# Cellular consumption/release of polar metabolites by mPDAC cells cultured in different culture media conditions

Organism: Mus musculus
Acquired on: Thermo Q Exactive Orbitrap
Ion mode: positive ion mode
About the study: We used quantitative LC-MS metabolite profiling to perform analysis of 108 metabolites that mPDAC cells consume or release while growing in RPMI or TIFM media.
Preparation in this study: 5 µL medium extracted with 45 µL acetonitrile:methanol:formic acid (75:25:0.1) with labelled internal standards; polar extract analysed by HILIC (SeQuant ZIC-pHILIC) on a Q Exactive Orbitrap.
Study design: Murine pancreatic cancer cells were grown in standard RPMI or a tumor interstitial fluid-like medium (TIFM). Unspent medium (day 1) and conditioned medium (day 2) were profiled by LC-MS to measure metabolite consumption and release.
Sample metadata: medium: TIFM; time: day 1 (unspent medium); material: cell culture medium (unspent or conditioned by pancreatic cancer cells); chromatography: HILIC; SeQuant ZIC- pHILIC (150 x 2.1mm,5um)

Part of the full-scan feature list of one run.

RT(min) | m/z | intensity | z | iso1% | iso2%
8.07 | 159.493 | 3.9e5 | - | - | -
8.07 | 163.054 | 2.4e5 | - | - | -
8.07 | 143.082 | 2.0e5 | - | - | -
8.07 | 159.434 | 1.9e5 | - | - | -
8.07 | 159.554 | 1.9e5 | - | - | -
8.07 | 227.563 | 1.4e5 | - | - | -
8.07 | 219.133 | 1.3e5 | - | - | -
8.09 | 125.071 | 4.1e5 | - | - | -
8.09 | 333.169 | 3.7e5 | - | - | -
8.09 | 121.071 | 2.7e5 | - | - | -
8.09 | 350.417 | 2.0e5 | - | - | -
8.09 | 213.094 | 1.8e5 | - | - | -
8.09 | 463.662 | 1.5e5 | - | - | -
8.09 | 444.238 | 1.5e5 | - | - | -
8.09 | 131.163 | 1.4e5 | - | - | -
8.09 | 162.562 | 1.4e5 | - | - | -
8.09 | 85.208 | 1.2e5 | - | - | -
8.09 | 196.147 | 9.3e4 | - | - | -
8.09 | 106.000 | 9.0e4 | - | - | -
8.10 | 116.056 | 7.4e5 | - | - | -
8.10 | 116.087 | 5.2e5 | - | - | -
8.10 | 437.232 | 3.9e5 | - | - | -
8.10 | 121.080 | 3.6e5 | - | - | -
8.10 | 287.153 | 3.6e5 | - | - | -
8.10 | 442.248 | 2.3e5 | - | - | -
8.10 | 134.082 | 1.8e5 | - | - | -
8.10 | 140.069 | 1.8e5 | - | - | -
8.12 | 367.128 | 6.6e5 | - | - | -
8.12 | 443.245 | 5.9e5 | - | - | -
8.12 | 211.106 | 5.4e5 | - | - | -
8.12 | 181.109 | 1.7e5 | - | - | -
8.12 | 271.364 | 1.2e5 | - | - | -
8.12 | 98.827 | 9.8e4 | - | - | -
8.14 | 172.117 | 7.2e5 | - | - | -
8.14 | 556.235 | 5.5e5 | - | - | -
8.14 | 290.270 | 1.6e5 | - | - | -
8.14 | 119.081 | 1.5e5 | - | - | -
8.14 | 322.160 | 1.5e5 | - | - | -
8.14 | 106.046 | 1.1e5 | - | - | -
8.14 | 224.268 | 9.8e4 | - | - | -
8.16 | 139.098 | 7.9e5 | - | - | -
8.16 | 322.168 | 6.5e5 | - | - | -
8.16 | 423.124 | 2.8e5 | - | - | -
8.16 | 360.124 | 2.8e5 | - | - | -
8.16 | 505.263 | 2.6e5 | - | - | -
8.16 | 666.305 | 2.2e5 | - | - | -
8.16 | 104.061 | 1.9e5 | - | - | -
8.16 | 163.098 | 1.8e5 | - | - | -
8.16 | 603.162 | 1.6e5 | - | - | -
8.16 | 337.148 | 1.5e5 | - | - | -
8.16 | 384.323 | 1.5e5 | - | - | -
8.16 | 280.093 | 1.3e5 | - | - | -
8.16 | 149.024 | 1.0e5 | - | - | -
8.16 | 148.048 | 8.1e4 | - | - | -
8.18 | 179.072 | 1.0e6 | - | - | -
8.18 | 444.165 | 7.5e5 | 1 | 17 | -
8.18 | 122.072 | 6.0e5 | - | - | -
8.18 | 667.304 | 5.3e5 | - | - | -
8.18 | 337.160 | 4.3e5 | - | - | -
8.18 | 443.169 | 3.8e5 | - | - | -
8.18 | 166.058 | 3.5e5 | - | - | -
8.18 | 675.287 | 3.4e5 | - | - | -
8.18 | 503.242 | 3.3e5 | - | - | -
8.18 | 426.228 | 2.8e5 | - | - | -
8.18 | 674.291 | 2.8e5 | - | - | -
8.18 | 170.093 | 2.5e5 | - | - | -
8.18 | 193.095 | 2.3e5 | - | - | -
8.18 | 366.187 | 2.2e5 | - | - | -
8.18 | 119.050 | 2.1e5 | - | - | -
8.18 | 182.090 | 2.1e5 | - | - | -
8.18 | 508.222 | 2.1e5 | - | - | -
8.18 | 614.190 | 1.9e5 | - | - | -
8.18 | 186.096 | 1.8e5 | - | - | -
8.18 | 526.192 | 1.6e5 | - | - | -
8.18 | 532.200 | 1.6e5 | - | - | -
8.18 | 613.194 | 1.6e5 | - | - | -
8.18 | 366.132 | 1.5e5 | - | - | -
8.18 | 365.191 | 1.2e5 | - | - | -
8.18 | 363.118 | 1.1e5 | - | - | -
8.18 | 331.151 | 1.0e5 | - | - | -
8.18 | 235.121 | 9.3e4 | - | - | -
8.18 | 300.023 | 9.0e4 | - | - | -
8.20 | 449.120 | 8.2e5 | - | - | -
8.20 | 123.044 | 6.6e5 | - | - | -
8.20 | 140.082 | 4.7e5 | - | - | -
8.20 | 343.147 | 4.1e5 | - | - | -
8.20 | 278.097 | 3.9e5 | - | - | -
8.20 | 250.052 | 3.0e5 | - | - | -
8.20 | 305.154 | 2.7e5 | - | - | -
8.20 | 555.237 | 1.6e5 | - | - | -
8.20 | 103.087 | 1.3e5 | - | - | -
8.20 | 608.213 | 1.3e5 | - | - | -
8.20 | 287.144 | 1.2e5 | - | - | -
8.20 | 616.177 | 1.2e5 | - | - | -
8.20 | 188.071 | 1.2e5 | - | - | -
8.20 | 399.149 | 1.0e5 | - | - | -
8.20 | 588.196 | 9.3e4 | - | - | -
8.20 | 76.076 | 9.1e4 | - | - | -
8.20 | 278.090 | 8.5e4 | - | - | -
8.20 | 201.160 | 7.1e4 | - | - | -
8.22 | 448.125 | 4.0e5 | - | - | -
8.22 | 121.084 | 2.6e5 | - | - | -
8.22 | 275.105 | 2.5e5 | - | - | -
8.22 | 164.101 | 2.2e5 | - | - | -
8.22 | 342.195 | 2.1e5 | - | - | -
8.22 | 391.163 | 1.8e5 | - | - | -
8.22 | 285.049 | 1.7e5 | - | - | -
8.22 | 338.191 | 1.7e5 | - | - | -
8.22 | 504.266 | 1.3e5 | - | - | -
8.22 | 118.066 | 1.3e5 | - | - | -
8.22 | 164.071 | 1.0e5 | - | - | -
8.22 | 166.087 | 8.2e4 | - | - | -
8.22 | 174.086 | 7.0e4 | - | - | -
8.22 | 224.129 | 6.9e4 | - | - | -
8.24 | 147.044 | 7.1e5 | - | - | -
8.24 | 223.108 | 7.1e5 | - | - | -
8.24 | 206.082 | 1.8e5 | - | - | -
8.24 | 201.088 | 1.6e5 | - | - | -
8.24 | 330.179 | 1.4e5 | - | - | -
8.24 | 302.148 | 1.3e5 | - | - | -
8.24 | 526.102 | 1.1e5 | - | - | -
8.24 | 471.102 | 1.1e5 | - | - | -
8.24 | 420.214 | 7.3e4 | - | - | -
8.24 | 335.159 | 7.2e4 | - | - | -
8.26 | 291.169 | 6.2e5 | - | - | -
8.26 | 182.090 | 2.9e5 | - | - | -
8.26 | 527.098 | 2.7e5 | - | - | -
8.26 | 180.083 | 2.7e5 | - | - | -
8.26 | 212.106 | 2.6e5 | - | - | -
8.26 | 226.046 | 2.3e5 | - | - | -
8.26 | 183.079 | 1.5e5 | - | - | -
8.26 | 220.098 | 9.5e4 | - | - | -
8.26 | 104.107 | 9.0e4 | - | - | -
8.26 | 440.386 | 8.1e4 | - | - | -
8.26 | 184.109 | 7.8e4 | - | - | -
8.28 | 261.122 | 5.8e5 | 1 | 19 | -
8.28 | 236.074 | 2.7e5 | - | - | -
8.28 | 142.134 | 2.5e5 | - | - | -
8.28 | 393.170 | 1.8e5 | - | - | -
8.28 | 164.092 | 1.3e5 | - | - | -
8.28 | 306.182 | 1.1e5 | - | - | -
8.30 | 362.026 | 5.3e5 | - | - | -
8.30 | 283.053 | 5.3e5 | - | - | -
8.30 | 258.053 | 3.5e5 | - | - | -
8.30 | 306.031 | 2.6e5 | - | - | -
8.30 | 271.142 | 1.6e5 | - | - | -
8.30 | 130.060 | 1.0e5 | - | - | -
8.32 | 184.086 | 1.4e5 | - | - | -
8.32 | 102.128 | 7.9e4 | - | - | -
8.34 | 305.177 | 4.3e5 | - | - | -
8.34 | 267.119 | 3.3e5 | - | - | -
8.34 | 315.159 | 3.2e5 | - | - | -
8.34 | 249.137 | 1.5e5 | - | - | -
8.34 | 257.170 | 1.3e5 | - | - | -
8.36 | 250.140 | 3.6e5 | - | - | -
8.36 | 244.119 | 1.4e5 | - | - | -
8.42 | 327.184 | 4.0e5 | - | - | -
8.42 | 137.083 | 3.6e5 | - | - | -
8.42 | 92.482 | 2.8e5 | - | - | -
8.42 | 129.066 | 2.3e5 | - | - | -
8.44 | 221.125 | 8.5e5 | - | - | -
8.44 | 400.245 | 2.5e5 | - | - | -
8.44 | 360.178 | 2.3e5 | - | - | -
8.44 | 100.112 | 2.2e5 | - | - | -
8.44 | 107.608 | 2.2e5 | - | - | -
8.44 | 80.151 | 2.0e5 | - | - | -
8.44 | 115.618 | 2.0e5 | - | - | -
8.46 | 74.097 | 7.3e5 | - | - | -
8.46 | 159.552 | 4.0e5 | - | - | -
8.46 | 523.460 | 3.8e5 | - | - | -
8.46 | 162.562 | 3.5e5 | - | - | -
8.46 | 662.519 | 3.4e5 | - | - | -
8.46 | 250.891 | 3.1e5 | - | - | -
8.46 | 85.029 | 2.9e5 | - | - | -
8.46 | 128.709 | 2.8e5 | - | - | -
8.46 | 437.023 | 2.6e5 | - | - | -
8.46 | 662.497 | 2.5e5 | - | - | -
8.46 | 98.849 | 2.5e5 | - | - | -
8.46 | 164.067 | 2.5e5 | - | - | -
8.46 | 232.649 | 2.4e5 | - | - | -
8.46 | 109.253 | 2.3e5 | - | - | -
8.46 | 146.713 | 2.3e5 | - | - | -
8.46 | 184.731 | 2.2e5 | - | - | -
8.46 | 211.764 | 2.0e5 | - | - | -
8.46 | 98.002 | 2.0e5 | - | - | -
8.46 | 74.249 | 2.0e5 | - | - | -
8.46 | 89.217 | 1.8e5 | - | - | -
8.46 | 116.014 | 1.8e5 | - | - | -
8.46 | 82.647 | 1.8e5 | - | - | -
8.46 | 88.810 | 1.8e5 | - | - | -
8.46 | 70.637 | 1.8e5 | - | - | -
8.46 | 85.230 | 1.8e5 | - | - | -
8.46 | 74.540 | 1.7e5 | - | - | -
8.46 | 121.251 | 1.7e5 | - | - | -
8.46 | 74.243 | 1.6e5 | - | - | -
8.46 | 74.241 | 1.5e5 | - | - | -
8.46 | 72.399 | 1.5e5 | - | - | -
8.46 | 98.828 | 1.5e5 | - | - | -
8.48 | 148.043 | 5.5e5 | - | - | -
8.48 | 865.326 | 4.6e5 | - | - | -
